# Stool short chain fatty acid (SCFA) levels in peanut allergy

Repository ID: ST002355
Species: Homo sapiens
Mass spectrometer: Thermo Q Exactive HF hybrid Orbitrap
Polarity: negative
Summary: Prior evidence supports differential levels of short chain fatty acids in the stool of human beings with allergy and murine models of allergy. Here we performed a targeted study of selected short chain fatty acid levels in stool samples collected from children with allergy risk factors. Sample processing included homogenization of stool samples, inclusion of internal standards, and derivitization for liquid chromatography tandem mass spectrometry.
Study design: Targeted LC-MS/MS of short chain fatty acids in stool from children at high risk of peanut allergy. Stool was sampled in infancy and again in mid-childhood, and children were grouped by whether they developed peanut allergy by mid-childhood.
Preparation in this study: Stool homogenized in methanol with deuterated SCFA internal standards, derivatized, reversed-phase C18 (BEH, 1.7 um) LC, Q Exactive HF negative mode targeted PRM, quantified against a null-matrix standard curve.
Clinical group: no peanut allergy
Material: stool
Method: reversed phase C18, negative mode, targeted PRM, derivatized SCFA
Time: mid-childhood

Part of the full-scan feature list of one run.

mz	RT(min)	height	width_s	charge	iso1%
160.9150	5.97	5.9e3	9	-	-
207.0085	5.97	5.6e3	13	-	-
248.9002	5.97	6.3e3	33	-	-
258.8195	5.97	6.2e3	32	-	-
235.9906	5.98	1.8e4	4	-	-
207.9844	5.98	8.3e3	7	-	-
214.0486	5.98	6.5e3	17	-	-
370.8872	5.98	5.6e3	20	-	-
174.9971	5.98	7.2e3	5	-	-
186.9140	5.98	6.8e3	7	-	-
174.8284	5.99	7.4e3	2	-	-
202.9182	5.99	5.6e3	2	-	-
293.1263	5.99	9.9e3	3	-	-
311.8755	5.99	7.1e3	25	-	-
323.9012	5.99	5.5e3	6	-	-
202.9972	6.00	5.4e3	4	-	-
284.0894	6.00	7.2e3	4	-	-
254.8925	6.01	1.1e4	43	-	-
213.8876	6.01	7.9e3	17	-	-
307.9170	6.01	7.1e3	31	-	-
346.1244	6.01	1.4e4	8	-	-
308.0895	6.01	1.3e4	3	-	-
256.9555	6.01	6.7e3	9	-	-
197.0566	6.01	6.5e3	5	-	-
255.8580	6.02	9.2e3	18	-	-
237.8977	6.02	6.9e3	60	-	-
221.1045	6.02	5.5e3	2	-	-
425.0727	6.03	6.7e3	2	-	-
156.9246	6.03	6.0e3	14	-	-
252.9962	6.03	5.6e3	4	-	-
195.9274	6.03	5.5e3	3	-	-
265.1312	6.03	2.2e4	2	-	-
403.0904	6.03	1.1e4	3	-	-
207.9843	6.03	8.5e3	3	-	-
393.0619	6.03	8.3e3	3	-	-
168.9805	6.03	7.6e3	44	-	-
159.8862	6.03	6.6e3	14	-	-
171.0195	6.03	6.4e3	3	-	-
202.9288	6.03	6.1e3	9	-	-
235.9906	6.03	1.9e4	4	-	-
233.0045	6.03	8.6e3	62	-	-
217.8839	6.04	7.9e3	34	-	-
174.9971	6.04	7.7e3	5	-	-
367.0042	6.04	6.1e3	12	-	-
189.1321	6.04	1.2e4	3	-	-
179.0346	6.05	7.8e3	51	-	-
379.8217	6.05	6.0e3	3	-	-
311.8526	6.05	5.7e3	20	-	-
265.8869	6.05	9.2e3	36	-	-
185.0275	6.05	5.7e3	11	-	-
227.9983	6.06	6.0e3	7	-	-
305.0743	6.06	5.6e3	2	-	-
169.0501	6.06	5.5e3	11	-	-
235.8615	6.07	1.9e4	3	-	-
201.8019	6.07	1.1e4	3	-	-
259.0365	6.07	9.6e3	9	-	-
308.9985	6.07	8.7e3	57	-	-
344.9798	6.07	8.4e3	2	-	-
276.9921	6.07	6.9e3	6	-	-
159.1020	6.07	5.8e3	10	-	-
322.1528	6.07	7.3e3	2	-	-
240.9943	6.07	6.8e3	4	-	-
252.9966	6.07	6.0e3	5	-	-
281.0260	6.07	5.8e3	12	-	-
238.9949	6.07	5.6e3	3	-	-
261.1349	6.08	1.2e4	22	-	-
153.9961	6.08	1.0e4	3	-	-
219.9312	6.08	6.6e3	17	-	-
327.8599	6.08	6.1e3	32	-	-
150.9981	6.08	5.7e3	11	-	-
362.1844	6.08	6.1e3	2	-	-
203.0136	6.08	5.7e3	12	-	-
272.9216	6.09	7.0e3	25	-	-
277.0947	6.09	6.4e3	3	-	-
334.0665	6.09	8.9e3	3	-	-
256.9555	6.10	5.5e3	6	-	-
235.9908	6.10	1.8e4	4	-	-
207.9844	6.10	8.1e3	4	-	-
174.9972	6.10	6.7e3	6	-	-
154.8978	6.10	8.1e3	65	-	-
170.8327	6.11	2.5e4	62	-	-
209.9212	6.11	1.8e4	34	-	-
197.9400	6.11	6.2e3	10	-	-
307.1054	6.12	8.3e3	2	-	-
222.8993	6.12	7.2e3	35	-	-
286.9129	6.12	9.8e3	59	-	-
389.1243	6.13	5.8e3	2	-	-
238.9949	6.14	5.5e3	5	-	-
235.8616	6.14	1.8e4	4	-	-
269.9265	6.14	5.8e3	44	-	-
191.1447	6.14	8.4e3	3	-	-
180.0411	6.15	5.7e3	2	-	-
220.9501	6.15	5.6e3	5	-	-
203.0136	6.15	5.5e3	4	-	-
262.8927	6.16	6.9e3	28	-	-
150.9981	6.16	5.5e3	2	-	-
287.9131	6.16	5.5e3	4	-	-
235.9906	6.17	1.8e4	4	-	-
207.9842	6.17	7.8e3	4	-	-
225.0620	6.17	6.0e3	34	-	-
318.8755	6.17	5.9e3	36	-	-
253.8272	6.17	5.5e3	16	-	-
301.0122	6.17	5.5e3	9	-	-
321.1145	6.17	2.9e4	3	-	-
174.9970	6.17	7.3e3	4	-	-
191.9305	6.17	5.6e3	2	-	-
421.0111	6.17	9.5e3	2	-	-
159.8862	6.17	6.0e3	18	-	-
241.1025	6.18	1.0e4	3	-	-
419.0134	6.18	9.5e3	3	-	-
248.9190	6.18	5.4e3	13	-	-
184.9182	6.18	7.8e3	12	-	-
169.0499	6.19	5.8e3	5	-	-
252.9964	6.19	5.5e3	3	-	-
162.9982	6.19	9.4e3	47	-	-
235.8616	6.20	1.8e4	3	-	-
313.0324	6.20	6.5e3	12	-	-
195.9243	6.20	6.0e3	16	-	-
202.9182	6.20	5.7e3	4	-	-
150.9337	6.20	5.5e3	5	-	-
186.9140	6.21	5.6e3	4	-	-
238.0834	6.21	7.1e3	2	-	-
161.8493	6.21	6.0e3	6	-	-
268.0945	6.21	1.1e4	3	-	-
168.8357	6.22	1.8e4	61	-	-
433.8722	6.22	8.1e3	64	-	-
237.9078	6.22	5.7e3	4	-	-
217.0130	6.22	5.5e3	19	-	-
185.0274	6.22	5.6e3	5	-	-
235.9906	6.23	1.8e4	3	-	-
207.9841	6.23	8.9e3	8	-	-
174.9974	6.23	7.1e3	6	-	-
198.8851	6.23	6.2e3	10	-	-
174.8285	6.23	7.3e3	9	-	-
182.8963	6.23	5.9e3	10	-	-
161.9023	6.24	6.6e3	20	-	-
197.9400	6.24	6.1e3	39	-	-
173.9959	6.24	5.7e3	13	-	-
184.8969	6.25	7.4e3	30	-	-
174.9969	6.25	6.9e3	11	-	-
353.9595	6.26	1.6e4	3	-	-
333.8990	6.26	9.7e3	51	-	-
291.1105	6.26	9.2e3	6	-	-
263.1505	6.26	1.3e4	38	-	-
355.9573	6.26	1.2e4	3	-	-
320.0643	6.26	7.2e3	3	-	-
309.0848	6.26	6.1e3	2	-	-
172.0278	6.26	5.4e3	11	-	-
281.0060	6.27	5.5e3	13	-	-
336.1686	6.27	7.3e3	2	-	-
411.8557	6.27	5.4e3	11	-	-
289.0585	6.28	6.9e3	2	-	-
163.8463	6.28	6.3e3	14	-	-
216.8692	6.28	6.2e3	11	-	-
294.1294	6.28	1.4e4	3	-	-
156.9246	6.28	6.3e3	18	-	-
322.1527	6.29	1.0e4	3	-	-
252.9965	6.29	6.0e3	4	-	-
227.9129	6.29	6.1e3	3	-	-
260.0049	6.29	5.7e3	6	-	-
320.1185	6.30	1.6e4	3	-	-
235.8635	6.30	1.5e4	3	-	-
347.1376	6.30	1.4e4	3	-	-
230.9001	6.30	6.7e3	15	-	-
172.8315	6.30	6.2e3	31	-	-
322.1157	6.30	7.0e3	2	-	-
161.9023	6.30	5.9e3	4	-	-
344.1106	6.31	6.2e3	3	-	-
287.0792	6.31	2.4e4	3	-	-
287.0891	6.31	5.5e3	29	-	-
235.9903	6.32	1.7e4	3	-	-
197.0429	6.32	5.7e3	12	-	-
263.8560	6.32	5.5e3	3	-	-
212.9108	6.32	5.6e3	7	-	-
161.9130	6.33	5.9e3	26	-	-
282.0737	6.33	2.9e4	3	-	-
189.8887	6.33	1.1e4	64	-	-
279.1104	6.34	2.2e4	3	-	-
251.0151	6.34	8.7e3	64	-	-
235.8617	6.34	1.8e4	3	-	-
191.9313	6.34	5.4e3	6	-	-
221.0243	6.35	6.1e3	29	-	-
203.0136	6.35	6.1e3	9	-	-
169.0498	6.36	5.7e3	2	-	-
363.8703	6.36	5.5e3	7	-	-
252.0266	6.36	5.8e3	3	-	-
266.0788	6.36	6.0e3	2	-	-
377.8446	6.36	5.7e3	24	-	-
345.8649	6.36	5.5e3	3	-	-
235.9908	6.37	1.8e4	3	-	-
207.9844	6.37	8.4e3	3	-	-
346.1244	6.37	1.9e4	2	-	-
197.0566	6.37	6.8e3	3	-	-
259.0366	6.37	5.9e3	4	-	-
163.0395	6.37	5.6e3	16	-	-
243.9472	6.38	9.6e3	41	-	-
253.0309	6.39	5.5e3	3	-	-
209.9213	6.39	1.6e4	8	-	-
273.9239	6.39	6.6e3	45	-	-
174.9975	6.40	8.2e3	13	-	-
